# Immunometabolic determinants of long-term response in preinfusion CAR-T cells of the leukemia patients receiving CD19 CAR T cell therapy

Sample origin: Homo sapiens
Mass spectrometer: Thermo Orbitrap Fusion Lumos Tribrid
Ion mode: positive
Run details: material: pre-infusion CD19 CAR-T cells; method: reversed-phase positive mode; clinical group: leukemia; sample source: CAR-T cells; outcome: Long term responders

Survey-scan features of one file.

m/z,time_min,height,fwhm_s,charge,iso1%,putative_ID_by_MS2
131.118,2.10,2.0e6,4,-,-,
131.118,2.18,2.2e6,18,-,-,
245.230,2.20,2.2e6,134,-,-,
130.050,2.25,3.0e6,5,1,14,
118.086,2.35,1.9e6,6,-,-,
130.050,2.44,2.1e6,5,-,-,
118.086,2.57,2.0e6,6,-,-,
131.118,2.58,2.1e6,14,-,-,
118.086,2.65,1.7e6,7,-,-,
124.052,2.69,2.8e6,74,-,-,
445.120,2.69,2.1e6,184,-,-,
104.042,2.70,1.8e6,5,-,-,
105.048,2.72,2.1e6,5,1,5,
104.042,2.73,2.2e6,4,-,-,
283.058,2.74,2.6e6,8,-,-,
159.113,2.79,1.9e6,240,-,-,
131.118,2.80,2.0e6,18,-,-,
131.118,2.96,2.2e6,2,-,-,
118.086,2.98,1.9e6,9,-,-,
131.118,3.06,2.2e6,12,-,-,
307.083,3.07,4.3e6,8,-,-,
132.102,3.10,1.8e6,6,1,8,
118.086,3.12,1.7e6,5,-,-,
124.052,3.17,2.7e6,16,-,-,
132.102,3.18,1.8e6,3,-,-,
210.074,3.21,8.0e6,7,1,8,C8H13NNaO4+
118.086,3.21,2.1e6,7,1,7,
131.118,3.21,1.9e6,4,-,-,
188.092,3.22,6.5e7,7,1,8,C8H14NO4+
170.081,3.22,1.1e7,7,1,9,C8H12NO3+
375.176,3.22,4.0e6,5,1,17,
397.158,3.22,3.9e6,5,1,17,C16H26N2NaO8+
152.071,3.22,2.1e6,7,1,9,C8H10NO2+
124.052,3.41,2.7e6,12,-,-,
132.102,3.43,2.9e6,8,1,8,C6H14NO2+
355.070,3.46,2.3e7,182,1,30,
124.052,3.47,2.5e6,5,-,-,
281.051,3.49,2.7e6,135,1,21,
297.083,3.50,8.8e6,134,-,-,
299.062,3.50,5.4e6,134,-,-,
224.063,3.50,2.1e6,134,-,-,
131.118,3.50,2.1e6,17,-,-,
371.101,3.51,7.0e7,182,-,-,
223.064,3.51,1.7e7,134,-,-,
373.099,3.51,1.3e7,182,-,-,
225.043,3.51,2.5e6,133,-,-,
225.061,3.51,1.7e6,133,-,-,
373.081,3.56,1.6e6,182,-,-,
131.118,3.57,2.1e6,6,-,-,
298.083,3.59,1.7e6,134,-,-,
357.067,3.61,4.5e6,182,-,-,
307.083,3.63,4.0e6,7,2,24,
374.099,3.63,3.1e6,182,-,-,
118.086,3.67,2.1e6,19,-,-,
131.118,3.75,1.9e6,14,-,-,
471.441,3.78,1.6e6,134,-,-,
118.086,3.83,1.9e6,5,-,-,
123.055,3.84,2.3e6,45,1,7,C6H7N2O+
118.086,3.87,1.8e6,3,-,-,
372.102,3.95,2.5e7,182,-,-,
131.118,3.96,1.7e6,4,-,-,
137.046,3.98,3.4e7,3,1,5,
268.104,3.98,6.0e6,3,1,10,
136.062,3.98,5.4e6,10,-,-,C5H6N5+
269.088,3.98,4.3e6,3,1,10,
291.070,3.98,4.1e6,4,1,11,
152.057,3.98,3.0e6,3,1,5,C5H6N5O+
559.151,3.98,2.2e6,3,1,26,C20H24N8NaO10+
194.118,3.98,2.0e6,3,1,15,
284.099,3.98,1.9e6,3,-,-,
167.163,3.99,3.6e7,3,1,7,
158.961,3.99,2.1e6,24,-,-,
123.055,4.00,2.0e6,4,-,-,
123.055,4.06,2.1e6,4,-,-,
178.123,4.07,4.0e6,5,1,10,C11H16NO+
122.096,4.10,1.2e8,5,1,9,C8H12N+
118.086,4.16,1.7e6,16,-,-,
167.089,4.19,4.9e8,3,1,15,
136.062,4.19,5.0e6,8,-,-,
124.052,4.19,3.1e6,43,-,-,
123.055,4.19,2.3e6,7,-,-,
131.118,4.19,1.8e6,19,-,-,C6H15N2O+
202.089,4.19,1.7e6,2,-,-,
119.068,4.20,8.4e6,2,1,8,
118.065,4.20,5.5e6,2,-,-,
108.052,4.20,3.2e6,2,1,6,
167.090,4.21,8.5e8,2,1,9,
121.084,4.21,5.2e8,3,1,0,
122.087,4.21,4.2e7,3,1,3,
104.057,4.21,2.9e7,3,1,8,
166.087,4.21,1.2e7,3,-,-,C9H12NO2+
132.052,4.21,1.0e7,3,1,11,
150.063,4.21,8.5e6,3,1,11,
120.081,4.21,7.1e6,3,-,-,
168.086,4.21,3.1e6,3,-,-,
120.076,4.21,2.3e6,3,-,-,
523.213,4.21,1.7e6,3,-,-,
122.096,4.22,8.0e6,9,-,-,C8H12N+
371.119,4.22,2.4e6,3,1,18,
211.054,4.22,2.0e6,3,-,-,
399.118,4.22,1.9e6,3,1,11,
537.202,4.22,1.8e6,3,1,21,
189.072,4.22,1.7e6,5,-,-,
124.052,4.24,2.3e6,46,-,-,
195.123,4.27,2.0e6,5,1,8,
123.055,4.27,1.9e6,27,-,-,C6H7N2O+
623.319,4.31,2.5e6,4,-,-,
136.112,4.31,1.8e6,5,1,10,
712.793,4.31,1.6e6,3,-,-,
712.220,4.32,6.3e6,4,-,-,
712.363,4.32,6.2e6,4,-,-,
830.756,4.32,5.3e6,3,1,6,
712.077,4.32,5.0e6,4,1,8,
712.507,4.32,4.7e6,4,-,-,
831.090,4.32,3.6e6,4,-,-,
830.588,4.32,3.6e6,4,3,135,
712.650,4.32,2.6e6,4,-,-,
623.444,4.32,2.2e6,4,-,-,
711.934,4.32,2.0e6,4,1,41,
623.569,4.32,1.9e6,4,-,-,
996.905,4.32,1.8e6,3,-,-,
623.193,4.32,1.7e6,4,2,57,
830.421,4.32,1.6e6,4,1,63,
708.368,4.37,2.1e6,4,-,-,
708.655,4.37,1.6e6,4,-,-,
136.062,4.38,4.3e6,54,-,-,Adenine; C5H5N5 [M+H]+
708.512,4.38,2.0e6,3,-,-,
826.262,4.38,1.6e6,3,-,-,
708.225,4.38,1.6e6,3,-,-,
118.086,4.39,1.6e6,5,-,-,
710.078,4.43,4.3e7,3,1,1,
709.936,4.43,4.1e7,3,1,2,
709.793,4.43,3.2e7,3,1,5,
710.221,4.43,3.2e7,3,-,-,
828.090,4.43,2.9e7,3,1,5,
827.923,4.43,2.2e7,3,3,130,
828.424,4.43,2.1e7,3,-,-,
621.319,4.43,2.0e7,3,-,-,
710.364,4.43,1.8e7,3,-,-,
621.445,4.43,1.8e7,3,-,-,
621.570,4.43,1.6e7,3,-,-,
621.194,4.43,1.5e7,3,2,59,
709.650,4.43,1.3e7,3,1,43,
710.508,4.43,1.1e7,3,-,-,
993.706,4.43,1.1e7,3,1,6,
993.506,4.43,1.1e7,3,1,13,
993.306,4.43,8.3e6,3,1,28,
827.756,4.43,8.2e6,3,-,-,
828.758,4.43,7.8e6,3,-,-,
993.907,4.43,7.6e6,3,1,4,
1241.629,4.43,7.4e6,3,2,85,
1241.379,4.43,6.8e6,3,2,107,
621.069,4.43,5.6e6,3,1,10,
994.107,4.43,4.6e6,3,-,-,
621.820,4.43,4.4e6,3,-,-,
993.105,4.43,3.8e6,3,-,-,
1241.128,4.43,2.6e6,3,-,-,
621.946,4.44,1.9e6,3,-,-,
626.447,4.44,1.9e6,3,-,-,
715.795,4.44,3.3e6,3,1,10,
715.939,4.44,2.9e6,3,-,-,
716.082,4.44,2.5e6,3,-,-,
716.225,4.44,1.9e6,3,-,-,
834.759,4.44,1.7e6,3,3,124,
715.652,4.45,2.8e6,3,-,-,
706.084,4.49,1.4e7,3,1,3,
706.227,4.49,1.3e7,3,-,-,
617.949,4.49,9.5e6,3,-,-,
618.074,4.49,9.3e6,3,-,-,
823.596,4.49,8.8e6,3,1,3,
705.941,4.49,8.6e6,3,1,8,
706.370,4.49,8.4e6,3,-,-,
823.429,4.49,6.8e6,3,3,117,
617.824,4.49,6.2e6,3,2,57,
823.930,4.49,5.9e6,3,-,-,
706.513,4.49,5.9e6,3,-,-,
618.199,4.49,5.3e6,3,-,-,
988.313,4.49,4.6e6,3,-,-,
705.797,4.49,4.2e6,3,1,35,
988.113,4.49,3.9e6,3,1,11,
988.514,4.49,3.3e6,3,-,-,
1234.889,4.49,3.2e6,3,1,15,
706.656,4.49,3.1e6,3,-,-,
987.913,4.49,3.0e6,3,1,36,
823.262,4.49,2.4e6,3,-,-,
618.450,4.49,2.2e6,3,-,-,
617.698,4.49,2.2e6,3,1,18,
824.264,4.49,2.1e6,3,-,-,
1235.389,4.49,2.0e6,3,-,-,
1234.638,4.49,1.8e6,3,2,139,
988.714,4.49,1.8e6,3,-,-,
343.110,4.50,4.6e6,3,-,-,
329.122,4.50,3.0e6,3,-,-,
358.075,4.50,2.3e6,3,-,-,
197.049,4.51,2.4e6,5,-,-,
349.128,4.51,2.3e6,4,-,-,
188.071,4.51,1.9e6,3,1,13,
118.086,4.57,1.5e6,4,-,-,
208.116,4.58,5.4e7,3,1,11,
121.084,4.58,2.2e6,4,-,-,
